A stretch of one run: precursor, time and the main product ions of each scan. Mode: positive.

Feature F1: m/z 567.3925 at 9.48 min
abundant	499.3270
less abundant	375.2451,431.2999,443.3045,498.4312,549.3730
low abundance	341.2274,359.2374,363.2173,481.3458,497.4111,511.3132,523.3553,548.4281

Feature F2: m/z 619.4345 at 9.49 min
abundant	493.3557,495.3023,551.4033
less abundant	347.1483,415.2417,549.4132,563.3240,601.3974
low abundance	291.0760,343.1898,345.1881,483.2888,550.7827,583.4393

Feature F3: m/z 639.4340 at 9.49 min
abundant	581.3818,621.5245
less abundant	492.3335,563.4232,571.4658,583.3645,603.5010,611.3664,620.8240
low abundance	499.3231,513.3145,515.3605,551.2863,555.3336

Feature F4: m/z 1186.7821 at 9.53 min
abundant	775.5606,920.6705,1041.7367
less abundant	394.2605,555.3674,761.5304,906.7495,1019.7385,1087.7350,1168.7722
low abundance	648.4529,700.5228,793.6083,898.6276

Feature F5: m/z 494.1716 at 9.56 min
abundant	240.2317
less abundant	258.2419,466.3879
low abundance	95.0855,109.1012,133.1008,135.1160,195.1367,240.2679,289.1433,290.1497,426.2672,476.2804,476.4073

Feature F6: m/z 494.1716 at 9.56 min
abundant	240.1674,476.3715
less abundant	426.2648,438.2916,466.3782,477.4232
low abundance	290.1408,410.2412,420.2373,424.3387,434.3802,458.3971,459.3061,475.5121

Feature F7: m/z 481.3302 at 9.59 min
abundant	413.3030
less abundant	273.1101,345.1902,357.2347,463.3969
low abundance	289.1436,395.2574,397.3252,407.3539,411.3163,412.6680,425.2976,445.4460,462.4905

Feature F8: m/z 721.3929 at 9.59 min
abundant	619.3677,653.4133,703.5248
less abundant	513.2671,581.2795,585.2829,597.3203,637.4074,652.7308,663.3962,665.4749,685.5214,702.6599
low abundance	569.3376

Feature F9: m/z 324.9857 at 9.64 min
abundant	307.3268
less abundant	123.1377,255.2145,265.0637,268.9991,283.1022
low abundance	109.1371,177.0605,215.2342,227.2425,228.2288,267.1715,296.3624,297.2527

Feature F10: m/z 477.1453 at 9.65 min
abundant	459.3838
less abundant	393.3289,409.3385,421.2236,441.4502,442.4071,458.4078
low abundance	367.2165,395.2784,417.3752,435.2961,445.3851,449.3138,460.3467

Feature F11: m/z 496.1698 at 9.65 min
abundant	478.3807
less abundant	394.3563,428.4180,440.3836,452.4703,477.5149,479.4219
low abundance	184.0770,292.2479,366.3168,422.3358,436.3417,450.3705,481.3655

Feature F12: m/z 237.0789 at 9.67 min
abundant	219.0540
less abundant	165.1611,195.0216,201.1266
low abundance	137.0624,145.1102,149.1470,153.0470,163.0870,167.0885,181.0443,192.9817,205.1957,209.1788

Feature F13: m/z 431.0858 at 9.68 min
abundant	342.9693
less abundant	340.9861,341.9998
low abundance	360.9227,413.2747

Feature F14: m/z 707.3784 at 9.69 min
abundant	605.3255,619.3520,639.2834,689.4813
less abundant	567.2610,583.3312,651.3653,688.7116
low abundance	499.1915,571.3350,581.2707,623.3716,649.3819,671.5010

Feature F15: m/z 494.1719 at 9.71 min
abundant	476.4298,477.4355
less abundant	409.2737,424.5118,445.3544,456.8650,466.4692,475.5464
low abundance	285.3125,411.1880,426.3202,434.6617,438.3562,479.1536

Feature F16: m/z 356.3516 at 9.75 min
abundant	324.2960,338.2795,339.2498
less abundant	267.9243,300.1802,301.1337
low abundance	267.1133,268.9987,280.2947,285.8805,296.2060,312.2364,328.3323,337.3174

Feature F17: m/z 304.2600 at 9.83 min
abundant	149.1686,165.0988,229.0389,248.0400,286.2826
less abundant	150.0924,189.1999,204.2216,218.2090,223.2001,246.1143,260.2759,285.2397,287.2063

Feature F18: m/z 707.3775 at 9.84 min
abundant	605.3419,619.3570,639.2921,689.4836
less abundant	567.3805,583.2618,651.3356,688.6014
low abundance	499.2150,571.2940,581.3047,621.4509,623.4139,637.3792

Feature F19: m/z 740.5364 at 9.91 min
abundant	459.2260
less abundant	722.5532,740.5336
low abundance	403.1665,459.8843,599.5824,704.5094,721.5543,723.4564

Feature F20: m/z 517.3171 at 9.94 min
abundant	499.3661
less abundant	447.2849,449.2230,461.2596,473.3455,481.3047,498.4888
low abundance	373.1977,393.1780,429.2034,433.2979,448.3252,489.3135,500.1967

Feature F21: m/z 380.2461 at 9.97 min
abundant	320.2257,380.2466
less abundant	98.9750,338.2364

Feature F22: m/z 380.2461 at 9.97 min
abundant	320.2029
less abundant	362.2623
low abundance	321.0830,338.1848,344.4167,352.3279,361.2863,363.2651

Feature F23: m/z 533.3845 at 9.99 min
abundant	176.9956
less abundant	465.2828,515.3726
low abundance	144.9893,477.3140,497.4102,514.4374,533.3877

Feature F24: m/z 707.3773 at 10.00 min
abundant	639.3640,688.6486,689.5160
less abundant	567.3430,581.3600,583.2831,605.3042,619.2964,623.3495,638.5796,649.4581,651.3346,671.4666
low abundance	594.5022

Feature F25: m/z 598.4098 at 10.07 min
abundant	580.4453,581.3798
less abundant	513.3487,530.3258,579.5315
low abundance	394.2577,495.3763,496.3893,512.3342,514.2670,542.3904,562.4576,563.4406,566.3440

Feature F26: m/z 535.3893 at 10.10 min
abundant	177.0052,178.0039,467.2555,517.4051
less abundant	179.0129,399.2620,411.2517,516.7781
low abundance	341.1254,343.2571,465.4804,479.3256,489.4599,499.4934

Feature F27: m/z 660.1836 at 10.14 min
abundant	579.0584,593.0283,611.0203,641.4857,642.4829
less abundant	356.9879,371.1812,430.9960,463.1403,625.2395
low abundance	445.0370,591.3609,623.4348,624.4716

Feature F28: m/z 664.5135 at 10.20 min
abundant	551.4602,608.4703,646.5825
less abundant	245.1506,533.4766,550.4513,596.4834,607.7878,645.7053
low abundance	358.2972,359.2658,552.3464,636.6195,647.5126

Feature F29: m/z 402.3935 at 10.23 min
abundant	95.0850,132.1017,187.1095,277.1419,278.1458,384.2236,384.3260
less abundant	101.8899,109.1011,135.1169,281.2220,290.2695,346.2102,393.0273

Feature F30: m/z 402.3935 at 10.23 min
abundant	384.2308,385.1945
less abundant	275.1994,346.2139,347.1896
low abundance	262.1410,276.1946,290.1998,332.2456,333.1653,342.2964,359.1992,366.3146,387.9858

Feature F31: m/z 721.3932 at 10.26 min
abundant	619.3735,653.2966,703.5287
less abundant	581.2952,597.2563,637.3311,665.3118,702.6605
low abundance	513.2471,569.3331,585.3613,635.4268,663.4930,685.5382

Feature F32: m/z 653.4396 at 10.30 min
abundant	551.3569,565.3586,569.2742,585.4009,597.2825,635.5037
less abundant	293.0881,349.1639,417.2571,483.3513,497.3216,513.2595,529.3138,634.8101

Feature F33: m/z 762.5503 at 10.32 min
abundant	482.4174
less abundant	195.1771,281.1353,526.4548,594.4977,744.5886
low abundance	167.1463,478.4651,492.5223,508.4360,605.5554,726.6225,743.6028,745.5857

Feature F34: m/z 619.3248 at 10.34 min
abundant	343.2294,563.3218,601.4979
less abundant	409.2715,493.3592,495.2975,551.4328
low abundance	277.1383,329.1888,483.3643,549.3849,550.6703,583.4024,600.6156

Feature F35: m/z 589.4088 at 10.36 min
abundant	177.0367
less abundant	144.9928,571.4827
low abundance	251.0955,409.3926,515.4354,570.5318

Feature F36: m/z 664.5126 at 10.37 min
abundant	551.4641,608.4357,646.5488
less abundant	245.1357,533.4924,550.5636,596.5132,607.5366,645.6115,647.5034
low abundance	358.2980,359.2522,420.4019,628.5032

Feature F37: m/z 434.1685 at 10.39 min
abundant	385.0529,416.9439
less abundant	237.0068
low abundance	415.2908

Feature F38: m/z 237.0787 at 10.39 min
abundant	219.1501
less abundant	169.1101,177.1687,195.0998,203.1782,222.9753
low abundance	73.1042,74.0813,163.1307,165.1155,181.1396

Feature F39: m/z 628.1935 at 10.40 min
abundant	610.4971
less abundant	223.0806,371.0484,445.1007,583.4719,593.1613,609.5146,611.4363
low abundance	355.1772,560.3182,565.5525,572.3816,582.5306,592.4321

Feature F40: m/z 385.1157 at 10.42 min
abundant	163.0602
less abundant	181.0708,281.0505,299.0612
low abundance	147.0654,149.0446,237.0789,297.0454,385.1165

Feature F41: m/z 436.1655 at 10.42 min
abundant	237.0786,239.0755
less abundant	163.0602,238.0791
low abundance	95.0855,97.0998,131.1605,165.0553,171.1488,299.6998,307.1310,373.1878,391.1174,418.2745

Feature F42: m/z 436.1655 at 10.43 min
abundant	387.0800
less abundant	237.0847,239.1057,418.5060,419.1557
low abundance	238.0047,386.2714,417.4656

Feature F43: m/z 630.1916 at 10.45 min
abundant	612.5658
less abundant	611.4943
low abundance	371.0550,372.1208,373.0480,447.1877,548.5167,562.3266,574.3489,585.4041,594.5960,595.3324,602.5070,613.4683

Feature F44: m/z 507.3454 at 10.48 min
abundant	439.2274
less abundant	371.1700,489.3763
low abundance	249.0620,315.1125,383.1584,421.3896,437.2798,451.3323,471.3138

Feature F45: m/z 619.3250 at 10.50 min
abundant	343.1815,493.3611,495.3348,551.3356,563.3171,601.4681
less abundant	409.2404,583.5504
low abundance	329.1278,347.1537,415.3110,533.4379,549.3950,600.7084

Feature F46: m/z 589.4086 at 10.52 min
abundant	177.0234
less abundant	144.9810,571.4657
low abundance	251.0609,515.4100,521.4637,531.3446,553.5023,570.5854

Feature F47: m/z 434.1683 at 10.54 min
abundant	237.0786
less abundant	163.0601,416.2686

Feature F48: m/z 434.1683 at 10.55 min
abundant	385.0569
less abundant	237.0120,416.4879,417.1627
low abundance	415.3566

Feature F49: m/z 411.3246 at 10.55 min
abundant	191.1063,393.3145,411.3284
less abundant	173.0958,175.1113,215.1425
low abundance	109.1007,123.1165,135.1164,213.1270,231.1375,267.1739,269.1895,323.2362

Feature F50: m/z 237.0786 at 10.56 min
abundant	209.2228,219.1470
less abundant	133.0426,159.0744,163.1272,177.0687,201.1741
low abundance	83.0951,97.0465,121.0950,123.0286,161.1501,180.9783,219.7772

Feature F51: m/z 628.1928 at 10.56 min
abundant	609.5793,610.4951
less abundant	371.1723,592.7989,611.4830
low abundance	355.1073,445.2204,554.4515,560.4987,566.4835,570.5240,572.3823,583.3890,600.5690

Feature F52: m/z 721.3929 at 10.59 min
abundant	619.3409,653.3884,703.5146
less abundant	581.2356,585.2469,597.2594,635.4802,637.3227,652.7722,665.3838,685.5667,702.6678
low abundance	513.2812,569.2445

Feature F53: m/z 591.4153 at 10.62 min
abundant	177.0543,178.0577,591.4147
low abundance	145.0282,146.0315,179.0597

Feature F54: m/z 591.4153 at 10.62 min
abundant	177.0794,178.0403
less abundant	145.0556,251.0711,252.0817
low abundance	146.0617,179.0540,396.3681,516.4455,572.5349,573.4999

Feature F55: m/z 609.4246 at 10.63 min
abundant	567.5091,591.3836
less abundant	171.1370,172.1405,227.1809,227.2007,296.1975,316.2611,324.2903,369.3116,492.3195,534.1492,563.3868,581.4031

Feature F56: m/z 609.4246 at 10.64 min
abundant	591.4982
less abundant	541.4276,553.3120,590.7487
low abundance	485.2999,496.2256,521.3295,523.3797,539.4308,551.4008,567.6932,573.4479,581.4470,592.5157

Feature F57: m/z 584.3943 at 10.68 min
abundant	499.2678
less abundant	411.2803,479.3278,516.3530,566.5786,567.4520
low abundance	379.1149,380.2781,393.2779,433.2959,461.3898,515.2400,548.5279,565.7740

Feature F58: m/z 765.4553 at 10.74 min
abundant	176.9989,589.4719,747.6132
less abundant	311.0923,353.1666,641.5350,691.5156,697.4647,729.5904,746.6458
low abundance	571.4457,590.4659,705.5256,707.3997

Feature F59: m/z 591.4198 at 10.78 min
abundant	177.0544,178.0577
less abundant	179.0598,591.4153
low abundance	145.0282,146.0316

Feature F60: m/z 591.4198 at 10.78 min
abundant	176.9865,177.9711
less abundant	144.9774,251.0353,252.0453,573.4333,591.4167
low abundance	145.9607,178.9818,396.3343,411.3281,516.4910,572.5414,574.4002

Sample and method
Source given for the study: soil microbial community
Mass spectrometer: LTQ Orbitrap Velos Pro
Preparation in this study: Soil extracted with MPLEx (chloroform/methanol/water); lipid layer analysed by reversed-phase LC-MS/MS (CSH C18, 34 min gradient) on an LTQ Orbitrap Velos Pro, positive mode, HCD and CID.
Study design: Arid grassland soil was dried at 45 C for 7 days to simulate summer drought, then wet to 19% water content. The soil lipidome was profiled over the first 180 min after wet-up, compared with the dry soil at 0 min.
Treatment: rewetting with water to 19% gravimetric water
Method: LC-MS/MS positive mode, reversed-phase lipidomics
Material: arid grassland soil
Time: 30 min after wet-up
Project: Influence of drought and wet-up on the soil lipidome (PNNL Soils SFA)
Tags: soil lipidomics, drought, wet-up
